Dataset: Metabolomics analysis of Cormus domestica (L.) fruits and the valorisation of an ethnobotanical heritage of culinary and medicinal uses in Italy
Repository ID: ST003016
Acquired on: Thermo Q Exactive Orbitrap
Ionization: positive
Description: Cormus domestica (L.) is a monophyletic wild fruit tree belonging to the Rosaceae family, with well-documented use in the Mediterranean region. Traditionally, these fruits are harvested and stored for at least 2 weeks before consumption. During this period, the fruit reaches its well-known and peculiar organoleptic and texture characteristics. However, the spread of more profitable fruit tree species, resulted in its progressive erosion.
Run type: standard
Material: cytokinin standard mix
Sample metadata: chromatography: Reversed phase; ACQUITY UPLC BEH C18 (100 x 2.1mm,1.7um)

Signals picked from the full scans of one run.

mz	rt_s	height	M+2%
333.203	574	2.7e5	-
266.209	574	2.9e5	-
293.245	575	2.7e5	-
332.331	575	1.3e6	-
128.989	575	2.9e5	-
343.245	575	2.8e5	-
378.248	575	8.9e5	-
399.178	575	7.8e5	-
315.195	575	7.4e5	-
337.177	575	6.8e5	-
420.295	575	4.3e5	-
155.029	575	2.9e5	-
311.140	576	4.9e5	-
259.154	576	4.2e5	-
573.318	576	2.8e5	-
346.274	576	2.7e5	-
332.258	576	8.1e5	-
318.243	576	5.8e5	-
267.193	576	5.8e5	-
377.230	576	4.4e5	-
288.217	576	3.1e5	-
127.075	576	3.0e5	-
222.183	577	2.0e6	-
291.193	577	1.7e6	-
271.190	577	5.8e5	-
395.240	577	3.6e5	-
223.205	577	2.8e5	-
285.242	578	1.6e6	-
271.227	578	9.4e5	-
115.039	578	3.0e5	-
149.006	579	4.9e5	-
247.226	579	2.8e5	-
381.225	579	2.6e5	-
219.026	579	3.3e5	-
287.198	580	1.8e6	-
141.958	580	2.2e6	-
265.216	580	6.4e5	-
212.143	580	5.6e5	-
314.186	580	5.1e5	-
292.204	580	3.1e5	-
127.075	580	2.7e5	-
275.198	581	9.5e5	-
421.232	581	4.9e5	-
165.987	581	3.7e5	-
149.018	581	4.6e5	-
98.984	582	3.6e5	-
340.261	582	3.3e5	-
303.169	582	2.3e6	-
281.187	582	1.4e6	-
235.166	582	1.1e6	-
149.006	582	5.0e5	-
116.981	582	4.6e5	-
213.185	582	3.2e5	-
225.182	583	5.6e5	-
425.287	583	7.7e5	-
265.177	583	1.2e6	-
319.188	583	2.7e5	-
320.256	583	2.7e5	-
326.378	584	1.6e6	-
339.250	584	5.7e5	-
279.229	584	7.2e5	-
214.216	584	5.2e5	-
311.162	585	2.4e6	-
331.167	585	4.0e5	-
250.214	585	3.2e5	-
318.264	585	1.4e6	-
310.237	585	1.3e6	-
228.232	585	1.3e6	-
302.232	585	1.0e6	-
357.158	585	9.9e5	-
255.232	585	7.4e5	-
411.093	585	7.3e5	-
107.049	585	5.6e5	-
450.378	585	5.2e5	-
259.190	585	4.5e5	-
334.259	585	4.5e5	-
171.138	585	4.3e5	-
343.225	585	3.3e5	-
313.175	585	2.8e5	-
297.082	585	2.7e5	-
139.112	586	1.4e6	-
217.143	586	8.5e5	-
121.101	586	8.3e5	-
338.232	586	7.6e5	-
268.082	586	6.0e5	-
227.086	586	4.6e5	-
114.961	586	4.1e5	-
356.238	586	4.1e5	-
171.023	586	3.3e5	-
389.111	586	3.0e5	-
127.075	586	3.0e5	-
371.183	586	2.9e5	-
125.060	586	2.7e5	-
315.156	586	1.3e6	-
255.193	586	8.1e5	-
293.174	586	6.5e5	-
363.175	586	4.9e5	-
455.334	586	4.5e5	-
349.235	586	1.6e6	-
342.222	586	1.3e6	-
